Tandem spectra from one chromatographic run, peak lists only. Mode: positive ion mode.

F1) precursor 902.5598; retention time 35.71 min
x: 885.5220, int: 296 / x: 884.6719, int: 626 / x: 870.5775, int: 189 / x: 866.8091, int: 151 / x: 844.5762, int: 184 / x: 842.5244, int: 268 / x: 817.6613, int: 840 / x: 816.5355, int: 237 / x: 815.5424, int: 1000 / x: 741.3804, int: 228 / x: 740.5614, int: 159 / x: 739.8273, int: 167 / x: 717.5057, int: 393 / x: 642.6959, int: 211 / x: 603.5750, int: 339 / x: 469.5062, int: 289 / x: 456.2441, int: 221 / x: 455.4401, int: 201

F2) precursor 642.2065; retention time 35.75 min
x: 429.0895, int: 35 / x: 371.1024, int: 44 / x: 359.0257, int: 175 / x: 355.0679, int: 1000 / x: 341.0154, int: 142 / x: 299.0600, int: 264 / x: 285.0081, int: 316 / x: 281.0495, int: 154 / x: 237.0778, int: 479 / x: 225.0408, int: 63 / x: 223.0617, int: 159 / x: 221.0827, int: 41 / x: 149.0444, int: 72

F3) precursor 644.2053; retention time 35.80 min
x: 609.1511, int: 182 / x: 595.1229, int: 1000 / x: 594.2811, int: 85 / x: 579.0962, int: 68 / x: 447.0707, int: 211 / x: 446.0891, int: 50 / x: 445.1774, int: 64 / x: 373.0420, int: 326 / x: 372.0576, int: 145 / x: 371.0431, int: 199 / x: 357.0146, int: 268 / x: 356.0608, int: 117 / x: 355.0112, int: 149 / x: 224.9802, int: 38 / x: 222.9913, int: 83

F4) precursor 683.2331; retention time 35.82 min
x: 665.6873, int: 822 / x: 664.9584, int: 780 / x: 650.5751, int: 292 / x: 638.3997, int: 1000 / x: 637.4438, int: 215 / x: 625.6949, int: 612 / x: 624.5627, int: 918 / x: 623.5904, int: 381 / x: 620.6312, int: 282 / x: 619.5742, int: 444 / x: 606.5302, int: 310 / x: 588.4740, int: 224 / x: 585.4984, int: 684 / x: 502.4634, int: 268 / x: 498.3367, int: 372 / x: 497.3082, int: 206 / x: 491.8473, int: 290 / x: 311.1959, int: 228

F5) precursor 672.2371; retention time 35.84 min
x: 654.7245, int: 63 / x: 653.8284, int: 69 / x: 609.2223, int: 197 / x: 595.1721, int: 1000 / x: 594.2751, int: 173 / x: 579.0023, int: 135 / x: 573.5163, int: 85 / x: 447.1270, int: 365 / x: 446.1852, int: 81 / x: 445.1082, int: 117 / x: 373.1297, int: 518 / x: 372.1060, int: 228 / x: 371.0679, int: 318 / x: 357.0899, int: 649 / x: 356.0868, int: 262 / x: 355.0775, int: 424 / x: 224.9774, int: 67 / x: 223.0526, int: 93

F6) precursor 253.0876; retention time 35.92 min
x: 236.1020, int: 52 / x: 235.1356, int: 1000 / x: 225.1083, int: 63 / x: 217.1502, int: 154 / x: 210.9795, int: 815 / x: 207.2065, int: 92 / x: 197.1626, int: 191 / x: 195.0079, int: 756 / x: 193.1513, int: 102 / x: 179.0959, int: 73 / x: 177.1121, int: 68 / x: 175.0585, int: 70 / x: 169.0633, int: 72 / x: 141.0863, int: 50 / x: 137.0408, int: 87 / x: 125.1401, int: 36 / x: 123.1673, int: 63 / x: 99.0902, int: 36

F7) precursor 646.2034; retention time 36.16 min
x: 628.5152, int: 73 / x: 611.1109, int: 204 / x: 597.1911, int: 1000 / x: 596.4718, int: 138 / x: 581.0919, int: 67 / x: 449.1099, int: 148 / x: 448.1539, int: 60 / x: 447.0877, int: 88 / x: 375.0664, int: 166 / x: 374.0852, int: 98 / x: 373.0801, int: 276 / x: 372.1292, int: 65 / x: 359.0572, int: 141 / x: 358.0476, int: 145 / x: 357.0022, int: 227 / x: 356.0760, int: 57 / x: 355.0769, int: 47 / x: 222.9777, int: 59

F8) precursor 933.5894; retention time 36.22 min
x: 915.7433, int: 1000 / x: 873.5897, int: 395 / x: 871.6044, int: 207 / x: 846.6274, int: 115 / x: 834.0531, int: 130 / x: 817.7588, int: 225 / x: 761.3754, int: 173 / x: 717.3887, int: 137 / x: 691.5146, int: 194 / x: 677.2798, int: 142 / x: 673.6693, int: 353 / x: 648.0866, int: 139 / x: 628.7260, int: 206 / x: 627.3182, int: 192 / x: 591.4388, int: 140 / x: 589.4078, int: 220 / x: 427.2475, int: 110 / x: 311.0975, int: 125

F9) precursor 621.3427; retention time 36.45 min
x: 565.3066, int: 349 / x: 509.2023, int: 88 / x: 433.2573, int: 39 / x: 416.1485, int: 44 / x: 415.1994, int: 1000 / x: 351.2422, int: 41 / x: 337.1927, int: 144 / x: 335.1713, int: 39 / x: 295.1319, int: 31 / x: 281.1174, int: 37 / x: 271.1913, int: 30 / x: 239.0343, int: 152 / x: 229.0272, int: 85 / x: 225.0086, int: 175 / x: 173.0275, int: 33 / x: 161.0617, int: 38

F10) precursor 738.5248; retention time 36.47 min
x: 721.7101, int: 75 / x: 720.6736, int: 582 / x: 693.6451, int: 95 / x: 675.6415, int: 207 / x: 657.6482, int: 131 / x: 640.4240, int: 77 / x: 639.4617, int: 111 / x: 622.7769, int: 63 / x: 597.4929, int: 1000 / x: 585.6331, int: 63 / x: 517.5836, int: 67 / x: 483.3050, int: 79 / x: 465.4933, int: 60 / x: 375.2978, int: 880 / x: 364.3250, int: 175 / x: 341.3474, int: 64 / x: 199.0227, int: 239 / x: 184.1256, int: 63

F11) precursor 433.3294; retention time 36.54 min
x: 307.1777, int: 146 / x: 293.1477, int: 140 / x: 289.0960, int: 1000 / x: 275.0830, int: 966 / x: 148.9739, int: 160 / x: 141.0414, int: 480 / x: 127.0841, int: 425 / x: 99.0879, int: 113 / x: 85.0883, int: 222

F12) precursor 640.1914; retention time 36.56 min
x: 623.5660, int: 131 / x: 622.4686, int: 276 / x: 621.4597, int: 163 / x: 595.2925, int: 647 / x: 594.6099, int: 278 / x: 583.3914, int: 529 / x: 582.4216, int: 165 / x: 579.9031, int: 99 / x: 577.5595, int: 140 / x: 455.4195, int: 171 / x: 373.0296, int: 216 / x: 371.0540, int: 147 / x: 355.0487, int: 492 / x: 341.3641, int: 109 / x: 298.9668, int: 201 / x: 298.1555, int: 74 / x: 297.0295, int: 913 / x: 281.0044, int: 1000

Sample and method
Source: Mus musculus
Instrument: LTQ Orbitrap Velos Pro
Material: lung
Method: lipidomics LC-MS/MS positive mode, LTQ Orbitrap Velos Pro
Time: 1 days
Data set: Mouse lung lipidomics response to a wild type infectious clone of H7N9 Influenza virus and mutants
